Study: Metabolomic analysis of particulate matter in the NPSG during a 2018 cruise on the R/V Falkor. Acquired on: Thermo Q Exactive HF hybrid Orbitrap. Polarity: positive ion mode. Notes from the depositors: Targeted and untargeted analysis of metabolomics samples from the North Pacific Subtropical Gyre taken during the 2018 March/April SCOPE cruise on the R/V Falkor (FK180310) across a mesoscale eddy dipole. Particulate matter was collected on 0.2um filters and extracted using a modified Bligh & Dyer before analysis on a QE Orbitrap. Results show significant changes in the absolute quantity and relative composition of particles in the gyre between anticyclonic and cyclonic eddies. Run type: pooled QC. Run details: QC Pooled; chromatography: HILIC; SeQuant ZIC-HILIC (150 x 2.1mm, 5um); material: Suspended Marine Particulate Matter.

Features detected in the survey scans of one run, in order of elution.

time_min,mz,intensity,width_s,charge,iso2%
17.83,207.102,3.6e4,16,-,-
17.84,278.212,3.4e4,17,-,-
17.86,202.108,3.8e4,27,-,-
17.92,95.050,9.7e4,19,-,-
17.92,253.180,3.6e4,12,-,-
17.94,142.048,4.6e4,6,-,-
17.94,261.134,3.6e4,93,-,-
17.94,152.107,3.5e4,153,-,-
17.95,145.028,3.3e4,11,-,-
17.98,132.966,8.0e4,169,-,-
17.98,217.006,3.6e4,7,-,-
17.98,274.274,3.5e4,60,-,-
18.00,143.030,1.5e5,291,-,-
18.00,83.018,6.0e4,356,-,-
18.00,116.989,5.2e4,107,-,-
18.00,313.165,3.7e4,21,-,-
18.00,136.076,3.3e4,85,-,-
18.01,184.105,3.9e4,15,-,-
18.01,316.212,3.5e4,11,-,-
18.10,396.970,5.7e4,265,-,-
18.12,156.983,6.3e4,294,-,-
18.15,140.067,3.8e4,7,-,-
18.16,185.154,3.5e4,41,-,-
18.23,160.013,1.2e5,283,-,-
18.23,414.981,4.3e4,90,-,-
18.23,325.202,3.3e4,6,-,-
18.23,210.113,3.3e4,36,-,-
18.24,95.050,8.9e4,20,-,-
18.24,134.999,6.5e4,20,-,-
18.24,119.036,4.7e4,211,-,-
18.24,249.185,4.2e4,202,-,-
18.26,190.957,7.6e4,220,-,-
18.29,172.133,4.1e4,130,-,-
18.29,394.244,3.4e4,46,-,-
18.32,165.064,5.9e4,32,-,-
18.33,246.134,3.8e4,45,-,-
18.35,101.028,5.8e4,220,-,-
18.35,83.039,3.3e4,10,-,-
18.38,232.984,4.5e4,123,-,-
18.38,187.144,3.3e4,21,-,-
18.39,143.055,6.5e4,417,-,-
18.39,313.144,3.4e4,51,-,-
18.43,266.160,3.4e4,33,-,-
18.44,108.081,3.5e4,36,-,-
18.46,240.998,6.7e4,297,-,-
18.47,94.546,2.7e5,152,-,-
18.47,231.983,1.9e5,247,-,-
18.47,233.981,4.6e4,243,-,-
18.49,130.933,5.4e4,226,-,-
18.49,112.087,3.4e4,58,-,-
18.50,91.030,3.3e4,41,-,-
18.56,397.972,3.4e4,17,-,-
18.56,408.223,3.4e4,47,-,-
18.58,95.050,7.9e4,15,-,-
18.58,277.199,3.9e4,97,-,-
18.58,316.176,3.6e4,38,-,-
18.59,411.989,4.4e4,69,-,-
18.62,207.073,3.8e4,132,-,-
18.66,315.181,3.5e4,34,-,-
18.70,143.067,3.4e4,58,-,-
18.72,173.993,9.3e4,285,-,-
18.72,224.128,3.3e4,10,-,-
18.79,157.980,7.2e4,285,-,-
18.79,99.041,4.2e4,180,-,-
18.81,101.985,6.2e4,334,-,-
18.81,142.048,3.7e4,29,-,-
18.81,126.035,3.3e4,26,-,-
18.81,414.981,3.3e4,29,-,-
18.81,191.107,3.3e4,25,-,-
18.82,176.026,5.9e4,175,-,-
18.84,199.006,8.0e4,369,-,-
18.84,104.908,6.0e4,187,-,-
18.84,171.960,5.5e4,229,-,-
18.85,309.041,8.9e4,71,-,-
18.85,157.029,7.5e4,284,-,-
18.90,185.154,3.5e4,10,-,-
18.98,284.988,5.0e4,316,-,-
19.02,159.016,1.0e5,342,-,-
19.04,84.064,4.6e4,108,-,-
19.07,182.024,9.7e4,314,-,-
19.10,84.045,3.2e4,43,-,-
19.12,367.094,9.6e4,61,-,-
19.13,165.064,5.4e4,17,-,-
19.19,328.978,3.8e4,49,-,-
19.27,142.048,3.8e4,14,-,-
19.27,160.097,3.8e4,24,-,-
19.28,198.149,3.4e4,17,-,-
19.30,220.118,3.4e4,15,-,-
19.31,212.939,5.7e4,100,-,-
19.31,145.935,4.2e4,206,-,-
19.31,165.128,3.6e4,28,-,-
19.31,73.077,3.5e4,26,-,-
19.33,256.264,4.2e4,51,-,-
19.36,117.103,3.4e4,19,-,-
19.38,153.074,3.3e4,16,-,-
19.41,259.118,3.3e4,6,-,-
19.42,75.100,4.0e4,208,-,-
19.42,273.133,3.9e4,26,-,-
19.48,126.103,3.3e4,12,-,-
19.50,238.988,1.0e5,166,-,-
19.50,214.972,4.2e4,188,-,-
19.56,98.995,7.5e4,152,-,-
19.56,91.030,3.5e4,20,-,-
19.58,167.143,3.5e4,38,-,-
19.61,237.987,2.5e5,261,-,-
19.61,95.050,7.4e4,6,-,-
19.62,143.011,7.0e4,156,-,-
19.62,165.064,6.1e4,10,-,-
19.64,253.965,6.4e4,126,-,-
19.70,239.985,1.1e5,155,-,-
19.74,180.045,2.2e5,149,-,-
19.74,266.160,3.6e4,13,-,-
19.74,332.207,3.3e4,42,-,-
19.76,165.064,5.6e4,15,-,-
19.76,142.048,3.4e4,27,-,-
19.76,256.264,3.3e4,52,-,-
19.77,267.977,5.3e4,79,-,-
19.79,320.171,4.1e4,58,-,-
19.82,72.081,1.6e5,91,-,-
19.82,120.033,6.0e4,271,-,-
19.82,225.984,4.3e4,19,-,-
19.82,241.107,3.5e4,49,-,-
19.84,95.050,8.3e4,12,-,-
19.84,140.997,6.6e4,61,-,-
19.84,220.118,3.7e4,39,-,-
19.88,313.144,3.2e4,59,-,-
19.90,151.035,5.0e4,397,-,-
19.91,94.546,2.7e5,41,-,-
19.91,237.954,5.0e4,54,-,-
19.91,304.923,4.9e4,53,-,-
19.91,83.039,4.1e4,11,-,-
19.91,144.052,4.1e4,333,-,-
19.93,182.078,7.3e4,144,-,-
19.93,228.123,3.5e4,33,-,-
19.93,95.546,3.5e4,10,-,-
19.94,153.074,3.4e4,6,-,-
19.99,95.050,8.0e4,9,-,-
20.00,198.008,7.5e4,157,-,-
20.00,115.123,5.4e4,326,-,-
20.00,179.143,3.7e4,35,-,-
20.02,136.076,3.3e4,16,-,-
20.08,236.953,1.3e5,67,-,-
20.14,165.128,3.3e4,25,-,-
20.17,229.107,3.4e4,12,-,-
20.17,199.133,3.4e4,41,-,-
20.19,238.951,5.8e4,64,-,-
20.20,223.987,9.7e4,105,-,-
20.20,302.925,9.6e4,58,-,-
20.20,95.050,7.3e4,7,-,-
20.20,303.959,6.3e4,73,-,-
20.22,116.002,2.4e5,336,-,-
20.27,195.975,1.1e5,90,-,-
20.31,328.905,4.9e4,38,-,-
20.33,368.897,8.2e4,41,-,-
20.33,154.948,7.0e4,67,-,-
20.33,369.898,3.9e4,18,-,-
20.34,179.997,7.4e4,90,-,-
20.34,100.113,6.1e4,441,-,-
20.34,370.895,3.8e4,29,-,-
20.34,434.869,3.3e4,15,-,-
20.36,85.077,9.9e4,10,-,-
20.39,136.076,3.3e4,9,-,-
20.40,221.023,1.0e5,97,-,-
20.42,239.964,4.2e4,57,-,-
20.43,80.980,2.4e5,24,-,-
20.43,219.989,2.0e5,61,-,-
20.45,222.953,1.2e5,26,-,-
20.45,196.974,6.0e4,50,-,-
20.46,98.991,1.6e5,16,-,-
20.46,220.920,1.2e5,35,-,-
20.46,166.098,4.7e4,51,-,-
20.46,204.942,4.0e4,29,-,-
20.46,220.953,4.0e4,5,-,-
20.46,82.978,3.8e4,8,-,-
20.46,135.067,3.3e4,7,-,-
20.48,140.017,1.3e5,26,-,-
20.48,218.955,1.3e5,26,-,-
20.48,178.963,1.3e5,24,-,-
20.48,221.987,7.5e4,20,-,-
20.48,261.946,7.2e4,17,-,-
20.48,165.031,6.8e4,18,-,-
20.48,180.940,5.7e4,5,-,-
20.48,245.969,5.2e4,18,-,-
20.48,289.958,4.9e4,23,-,-
20.48,678.769,3.6e4,5,-,-
20.49,164.034,6.3e4,15,-,-
20.49,220.990,5.9e4,10,-,-
20.49,112.087,3.8e4,93,-,-
20.51,99.532,5.4e4,50,-,-
20.51,129.061,5.4e4,4,-,-
20.51,285.961,3.5e4,4,-,-
20.53,260.912,1.6e5,15,-,-
20.53,285.928,1.0e5,25,-,-
20.53,285.131,6.9e4,14,-,-
20.53,392.855,6.7e4,16,-,-
20.53,164.921,6.7e4,18,-,-
20.53,310.906,6.3e4,18,-,-
20.53,418.869,5.9e4,16,-,-
20.53,225.207,5.8e4,5,-,-
20.53,313.126,5.4e4,8,-,-
